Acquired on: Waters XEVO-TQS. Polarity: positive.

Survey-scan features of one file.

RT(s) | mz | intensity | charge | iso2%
134 | 124.118 | 1.8e7 | - | -
134 | 123.990 | 1.7e7 | - | -
134 | 123.798 | 1.7e7 | - | -
134 | 124.182 | 1.7e7 | - | -
134 | 136.343 | 1.6e7 | - | -
134 | 346.152 | 1.6e7 | - | -
134 | 123.926 | 1.5e7 | - | -
134 | 123.862 | 1.5e7 | - | -
134 | 123.670 | 1.4e7 | - | -
134 | 135.511 | 1.4e7 | - | -
134 | 386.027 | 1.3e7 | - | -
134 | 123.734 | 1.3e7 | - | -
134 | 124.246 | 1.3e7 | - | -
134 | 358.825 | 1.2e7 | - | -
134 | 385.835 | 1.2e7 | - | -
134 | 358.889 | 1.2e7 | - | -
134 | 401.900 | 1.2e7 | - | -
134 | 385.963 | 1.1e7 | - | -
134 | 385.771 | 1.1e7 | - | -
134 | 315.173 | 1.1e7 | - | -
134 | 385.899 | 1.1e7 | - | -
134 | 358.761 | 1.1e7 | - | -
134 | 386.155 | 1.1e7 | - | -
134 | 260.897 | 1.0e7 | - | -
134 | 314.981 | 1.0e7 | - | -
134 | 264.737 | 9.9e6 | - | -
134 | 314.789 | 9.9e6 | - | -
134 | 359.017 | 9.7e6 | - | -
134 | 280.930 | 9.7e6 | - | -
134 | 401.772 | 9.2e6 | - | -
134 | 401.964 | 9.2e6 | - | -
134 | 386.219 | 9.1e6 | - | -
134 | 314.917 | 9.0e6 | - | -
134 | 374.954 | 8.9e6 | - | -
134 | 359.145 | 8.8e6 | - | -
134 | 230.878 | 8.6e6 | - | -
134 | 280.738 | 8.6e6 | - | -
134 | 287.843 | 8.6e6 | - | -
134 | 358.633 | 8.5e6 | - | -
137 | 124.310 | 1.3e7 | - | -
137 | 401.836 | 9.0e6 | - | -
153 | 360.361 | 1.3e8 | - | -
153 | 360.169 | 1.3e8 | - | -
153 | 359.977 | 1.3e8 | - | -
153 | 359.913 | 1.3e8 | - | -
153 | 333.543 | 1.3e8 | - | -
153 | 360.425 | 1.3e8 | - | -
153 | 359.849 | 1.3e8 | - | -
153 | 359.785 | 1.3e8 | - | -
153 | 360.489 | 1.3e8 | - | -
153 | 360.553 | 9.2e7 | - | -
153 | 359.721 | 9.1e7 | - | -
153 | 361.129 | 6.5e7 | - | -
153 | 334.247 | 6.3e7 | - | -
153 | 361.065 | 6.2e7 | - | -
153 | 333.671 | 6.1e7 | - | -
153 | 361.257 | 6.1e7 | - | -
153 | 334.119 | 5.8e7 | - | -
153 | 361.193 | 5.7e7 | - | -
153 | 361.001 | 5.7e7 | - | -
153 | 360.937 | 5.6e7 | - | -
153 | 361.321 | 5.6e7 | - | -
153 | 360.617 | 5.5e7 | - | -
153 | 361.385 | 5.5e7 | - | -
153 | 334.311 | 5.4e7 | - | -
153 | 333.991 | 5.2e7 | - | -
153 | 334.055 | 5.2e7 | - | -
153 | 333.735 | 5.2e7 | - | -
153 | 360.873 | 5.1e7 | - | -
153 | 333.927 | 4.8e7 | - | -
153 | 360.681 | 4.8e7 | - | -
153 | 333.863 | 4.6e7 | - | -
153 | 361.449 | 4.6e7 | - | -
153 | 359.657 | 4.6e7 | - | -
153 | 360.809 | 4.5e7 | - | -
153 | 360.745 | 4.2e7 | - | -
153 | 361.513 | 4.1e7 | - | -
153 | 361.577 | 2.7e7 | - | -
153 | 361.641 | 1.5e7 | - | -
153 | 240.031 | 1.4e7 | - | -
153 | 361.705 | 1.3e7 | - | -
153 | 362.089 | 1.1e7 | - | -
153 | 368.041 | 9.0e6 | - | -
153 | 362.025 | 8.7e6 | - | -
156 | 332.263 | 1.3e8 | - | -
156 | 332.199 | 1.3e8 | - | -
156 | 360.297 | 1.3e8 | - | -
156 | 360.233 | 1.3e8 | - | -
156 | 332.135 | 1.3e8 | - | -
156 | 332.071 | 1.3e8 | - | -
156 | 332.007 | 1.3e8 | - | -
156 | 331.943 | 1.3e8 | - | -
156 | 331.879 | 1.3e8 | - | -
156 | 331.751 | 1.3e8 | - | -
156 | 331.687 | 1.3e8 | - | -
156 | 360.105 | 1.3e8 | - | -
156 | 360.041 | 1.3e8 | - | -
156 | 331.815 | 1.3e8 | - | -
156 | 332.327 | 1.3e8 | - | -
156 | 333.223 | 1.3e8 | - | -
156 | 333.095 | 1.3e8 | - | -
156 | 332.967 | 1.3e8 | - | -
156 | 332.839 | 1.3e8 | - | -
156 | 332.647 | 1.3e8 | - | -
156 | 332.519 | 1.3e8 | - | -
156 | 332.455 | 1.3e8 | - | -
156 | 332.391 | 1.3e8 | - | -
156 | 304.228 | 1.3e8 | - | -
156 | 304.164 | 1.3e8 | - | -
156 | 304.100 | 1.3e8 | - | -
156 | 304.292 | 1.3e8 | - | -
156 | 304.036 | 1.3e8 | - | -
156 | 303.972 | 1.3e8 | - | -
156 | 303.908 | 1.3e8 | - | -
156 | 304.356 | 1.3e8 | - | -
156 | 303.844 | 1.2e8 | - | -
156 | 331.623 | 1.2e8 | - | -
156 | 304.420 | 1.1e8 | - | -
156 | 303.780 | 1.1e8 | - | -
156 | 303.716 | 8.8e7 | - | -
156 | 304.484 | 8.7e7 | - | -
156 | 304.548 | 5.3e7 | - | -
156 | 303.652 | 4.7e7 | - | -
156 | 305.188 | 3.8e7 | - | -
156 | 305.252 | 3.8e7 | - | -
156 | 305.124 | 3.6e7 | - | -
156 | 305.060 | 3.5e7 | - | -
156 | 304.868 | 3.3e7 | - | -
156 | 304.804 | 3.2e7 | - | -
156 | 304.996 | 3.1e7 | - | -
156 | 304.932 | 3.1e7 | - | -
156 | 305.316 | 3.0e7 | - | -
156 | 304.612 | 3.0e7 | - | -
156 | 305.380 | 2.8e7 | - | -
156 | 304.740 | 2.8e7 | - | -
156 | 305.444 | 2.6e7 | - | -
156 | 304.676 | 2.4e7 | - | -
156 | 305.508 | 1.8e7 | - | -
156 | 303.588 | 1.5e7 | - | -
156 | 346.024 | 1.4e7 | - | -
156 | 346.152 | 1.3e7 | - | -
156 | 345.832 | 1.1e7 | - | -
156 | 305.572 | 1.1e7 | - | -
156 | 346.472 | 8.6e6 | - | -
159 | 347.944 | 1.2e7 | - | -
159 | 348.200 | 1.2e7 | - | -
159 | 348.136 | 1.1e7 | - | -
159 | 348.008 | 1.1e7 | - | -
159 | 347.880 | 1.0e7 | - | -
159 | 348.072 | 1.0e7 | - | -
159 | 348.392 | 9.2e6 | - | -
159 | 348.328 | 8.6e6 | - | -
159 | 347.752 | 8.5e6 | - | -
172 | 135.959 | 5.6e7 | - | -
172 | 135.895 | 5.0e7 | - | -
172 | 135.831 | 4.7e7 | - | -
172 | 136.023 | 4.6e7 | - | -
172 | 136.087 | 4.6e7 | - | -
172 | 136.151 | 4.6e7 | - | -
172 | 135.767 | 4.0e7 | - | -
172 | 136.215 | 4.0e7 | - | -
172 | 135.703 | 3.9e7 | - | -
172 | 135.639 | 3.6e7 | - | -
172 | 136.279 | 2.7e7 | - | -
172 | 135.575 | 2.6e7 | - | -
172 | 135.511 | 1.9e7 | - | -
172 | 268.001 | 1.1e7 | - | -
172 | 267.937 | 1.0e7 | - | -
172 | 268.065 | 9.0e6 | - | -
175 | 181.915 | 8.8e6 | - | -
178 | 179.034 | 1.2e7 | - | -
178 | 178.778 | 1.1e7 | - | -
188 | 344.872 | 2.8e7 | - | -
188 | 345.128 | 2.8e7 | - | -
188 | 345.064 | 2.6e7 | - | -
188 | 345.000 | 2.6e7 | - | -
188 | 344.680 | 2.5e7 | - | -
188 | 344.744 | 2.4e7 | - | -
188 | 345.192 | 1.7e7 | - | -
194 | 421.934 | 1.0e7 | - | -
204 | 118.229 | 1.3e8 | - | -
204 | 118.165 | 1.3e8 | - | -
204 | 118.037 | 1.3e8 | - | -
204 | 117.973 | 1.3e8 | - | -
204 | 117.909 | 1.3e8 | - | -
204 | 117.845 | 1.3e8 | - | -
204 | 117.781 | 1.3e8 | - | -
204 | 117.717 | 1.3e8 | - | -
204 | 118.101 | 1.3e8 | - | -
207 | 117.653 | 1.3e8 | - | -
207 | 118.293 | 1.3e8 | - | -
207 | 117.589 | 1.0e8 | - | -
207 | 118.357 | 9.0e7 | - | -
207 | 118.421 | 3.6e7 | - | -
207 | 117.525 | 2.9e7 | - | -
207 | 136.087 | 2.6e7 | - | -
207 | 136.151 | 2.5e7 | - | -
207 | 136.215 | 2.0e7 | - | -
207 | 385.707 | 1.7e7 | - | -
207 | 119.126 | 1.7e7 | - | -
207 | 119.190 | 1.7e7 | - | -
207 | 119.062 | 1.6e7 | - | -
207 | 118.998 | 1.6e7 | - | -
207 | 118.806 | 1.6e7 | - | -
207 | 118.870 | 1.5e7 | - | -
207 | 119.254 | 1.5e7 | - | -
207 | 118.742 | 1.5e7 | - | -
207 | 118.934 | 1.4e7 | - | -
207 | 118.678 | 1.1e7 | - | -
207 | 194.012 | 1.1e7 | - | -
207 | 135.511 | 9.0e6 | - | -
210 | 135.831 | 2.8e7 | - | -
210 | 136.023 | 2.5e7 | - | -
210 | 135.895 | 2.4e7 | - | -
210 | 135.959 | 2.4e7 | - | -
210 | 135.767 | 2.4e7 | - | -
210 | 135.703 | 2.2e7 | - | -
210 | 359.081 | 2.1e7 | - | -
210 | 359.145 | 2.1e7 | - | -
210 | 358.825 | 2.1e7 | - | -
210 | 135.639 | 2.1e7 | - | -
210 | 358.953 | 2.0e7 | - | -
210 | 359.017 | 2.0e7 | - | -
210 | 358.761 | 1.9e7 | - | -
210 | 358.633 | 1.8e7 | - | -
210 | 385.899 | 1.7e7 | - | -
210 | 136.279 | 1.7e7 | - | -
210 | 386.027 | 1.7e7 | - | -
210 | 121.942 | 1.6e7 | - | -
210 | 265.121 | 1.6e7 | - | -
210 | 385.835 | 1.6e7 | - | -
210 | 135.575 | 1.5e7 | - | -
210 | 358.569 | 1.5e7 | - | -
210 | 122.070 | 1.5e7 | - | -
210 | 385.771 | 1.5e7 | - | -
210 | 265.057 | 1.4e7 | - | -
210 | 121.814 | 1.4e7 | - | -
210 | 264.929 | 1.4e7 | - | -
210 | 264.993 | 1.4e7 | - | -
210 | 386.091 | 1.4e7 | - | -
210 | 122.134 | 1.4e7 | - | -
210 | 265.185 | 1.3e7 | - | -
210 | 264.737 | 1.3e7 | - | -
210 | 264.801 | 1.3e7 | - | -
210 | 359.273 | 1.3e7 | - | -
210 | 122.262 | 1.2e7 | - | -
210 | 386.155 | 1.2e7 | - | -
210 | 429.742 | 1.2e7 | - | -
210 | 429.998 | 1.2e7 | - | -
210 | 264.865 | 1.2e7 | - | -
210 | 374.762 | 1.2e7 | - | -
210 | 333.799 | 1.1e7 | - | -
210 | 288.931 | 1.1e7 | - | -
210 | 429.870 | 1.1e7 | - | -
210 | 288.803 | 1.1e7 | - | -
210 | 264.673 | 1.1e7 | - | -
210 | 121.686 | 1.1e7 | - | -
210 | 287.843 | 1.1e7 | - | -
210 | 375.018 | 1.1e7 | - | -
210 | 430.190 | 1.1e7 | - | -
210 | 287.971 | 1.0e7 | - | -
210 | 314.789 | 1.0e7 | - | -
210 | 194.140 | 1.0e7 | - | -
210 | 315.109 | 1.0e7 | - | -
210 | 223.902 | 1.0e7 | - | -
210 | 374.954 | 1.0e7 | - | -
210 | 374.890 | 9.9e6 | - | -
210 | 287.907 | 9.9e6 | - | -
210 | 289.059 | 9.8e6 | - | -
210 | 264.609 | 9.6e6 | - | -
210 | 288.611 | 9.6e6 | - | -
210 | 194.204 | 9.6e6 | - | -
210 | 194.076 | 9.6e6 | - | -
210 | 287.779 | 9.5e6 | - | -
210 | 121.622 | 9.4e6 | - | -
210 | 429.614 | 9.3e6 | - | -
210 | 374.826 | 9.2e6 | - | -
210 | 193.884 | 9.2e6 | - | -
210 | 193.755 | 9.2e6 | - | -
210 | 224.030 | 8.7e6 | - | -
210 | 358.441 | 8.5e6 | - | -
213 | 122.198 | 1.9e7 | - | -
213 | 121.878 | 1.7e7 | - | -
213 | 122.006 | 1.7e7 | - | -
213 | 121.750 | 1.5e7 | - | -
226 | 193.948 | 1.2e7 | - | -
242 | 148.696 | 9.0e6 | - | -
245 | 148.632 | 9.2e6 | - | -
248 | 288.867 | 9.9e6 | - | -
251 | 347.880 | 9.3e7 | - | -
251 | 347.752 | 9.2e7 | - | -
251 | 347.816 | 8.8e7 | - | -
251 | 347.944 | 8.6e7 | - | -
251 | 348.072 | 8.3e7 | - | -
251 | 348.008 | 8.3e7 | - | -
251 | 347.688 | 8.2e7 | - | -
251 | 347.624 | 7.6e7 | - | -
251 | 348.136 | 7.3e7 | - | -
251 | 347.560 | 7.2e7 | - | -
251 | 347.496 | 6.2e7 | - | -
251 | 348.200 | 5.8e7 | - | -
251 | 347.432 | 4.7e7 | - | -
251 | 348.264 | 4.1e7 | - | -
251 | 348.328 | 2.7e7 | - | -
251 | 136.023 | 2.7e7 | - | -
251 | 135.895 | 2.6e7 | - | -
251 | 347.368 | 2.5e7 | - | -
251 | 135.959 | 2.5e7 | - | -
251 | 136.151 | 2.4e7 | - | -
251 | 135.831 | 2.3e7 | - | -
251 | 359.145 | 2.2e7 | - | -
251 | 136.087 | 2.2e7 | - | -
251 | 135.767 | 2.1e7 | - | -
251 | 135.703 | 2.0e7 | - | -
251 | 135.639 | 1.8e7 | - | -
251 | 135.575 | 1.6e7 | - | -
251 | 348.840 | 1.6e7 | - | -
251 | 136.279 | 1.6e7 | - | -
251 | 385.835 | 1.5e7 | - | -
251 | 385.707 | 1.4e7 | - | -
251 | 386.091 | 1.4e7 | - | -
251 | 385.899 | 1.4e7 | - | -
251 | 348.712 | 1.3e7 | - | -
251 | 348.776 | 1.3e7 | - | -
251 | 349.096 | 1.3e7 | - | -
251 | 430.190 | 1.1e7 | - | -
251 | 374.698 | 1.1e7 | - | -
251 | 369.962 | 1.0e7 | - | -
251 | 429.550 | 1.0e7 | - | -
251 | 430.254 | 9.8e6 | - | -
251 | 148.888 | 9.8e6 | - | -
251 | 369.898 | 9.7e6 | - | -
251 | 430.318 | 9.0e6 | - | -
251 | 148.824 | 8.7e6 | - | -
251 | 349.224 | 8.6e6 | - | -
251 | 288.803 | 8.6e6 | - | -
254 | 359.017 | 2.6e7 | - | -
254 | 358.825 | 2.4e7 | - | -
254 | 358.889 | 2.3e7 | - | -
254 | 358.953 | 2.2e7 | - | -
254 | 358.761 | 2.2e7 | - | -
254 | 358.697 | 2.2e7 | - | -
254 | 358.633 | 1.9e7 | - | -
254 | 359.273 | 1.6e7 | - | -
254 | 429.934 | 1.4e7 | - | -
254 | 358.505 | 1.4e7 | - | -
254 | 430.126 | 1.3e7 | - | -
254 | 430.062 | 1.3e7 | - | -
254 | 429.742 | 1.3e7 | - | -
254 | 429.614 | 1.3e7 | - | -
254 | 429.806 | 1.2e7 | - | -
254 | 429.678 | 1.2e7 | - | -
254 | 359.337 | 1.1e7 | - | -
254 | 333.863 | 1.1e7 | - | -
254 | 333.991 | 1.0e7 | - | -
254 | 314.917 | 9.8e6 | - | -
254 | 333.799 | 9.6e6 | - | -
254 | 314.853 | 9.2e6 | - | -
254 | 247.008 | 8.6e6 | - | -
254 | 287.651 | 8.5e6 | - | -
257 | 344.872 | 1.2e7 | - | -
257 | 344.744 | 1.2e7 | - | -
257 | 344.808 | 1.2e7 | - | -
257 | 345.000 | 1.2e7 | - | -
257 | 344.680 | 1.1e7 | - | -
257 | 358.441 | 9.9e6 | - | -
257 | 230.878 | 9.8e6 | - | -
257 | 344.616 | 9.7e6 | - | -
257 | 231.070 | 9.5e6 | - | -
257 | 246.816 | 8.6e6 | - | -
261 | 345.064 | 1.1e7 | - | -
261 | 344.936 | 1.1e7 | - | -
261 | 230.814 | 9.9e6 | - | -
261 | 230.686 | 9.0e6 | - | -
261 | 345.192 | 9.0e6 | - | -
261 | 230.750 | 8.6e6 | - | -
264 | 359.209 | 1.9e7 | - | -
264 | 385.963 | 1.5e7 | - | -
264 | 385.579 | 1.2e7 | - | -
264 | 333.927 | 1.0e7 | - | -
269 | 429.870 | 1.2e7 | - | -
272 | 386.155 | 1.3e7 | - | -
272 | 401.900 | 9.0e6 | - | -
275 | 359.081 | 2.0e7 | - | -
275 | 386.027 | 1.3e7 | - | -
275 | 386.219 | 1.1e7 | - | -
279 | 385.771 | 1.2e7 | - | -
282 | 385.643 | 1.3e7 | - | -
285 | 422.126 | 8.6e6 | - | -
290 | 148.952 | 9.2e6 | - | -
297 | 358.569 | 1.7e7 | - | -
303 | 149.144 | 8.6e6 | - | -
309 | 149.080 | 8.8e6 | - | -
319 | 374.634 | 1.0e7 | - | -
328 | 375.018 | 1.3e7 | - | -
341 | 429.998 | 1.2e7 | - | -
357 | 374.826 | 9.7e6 | - | -
569 | 231.134 | 1.7e7 | - | -
588 | 230.878 | 1.9e7 | - | -
591 | 230.558 | 1.3e7 | - | -
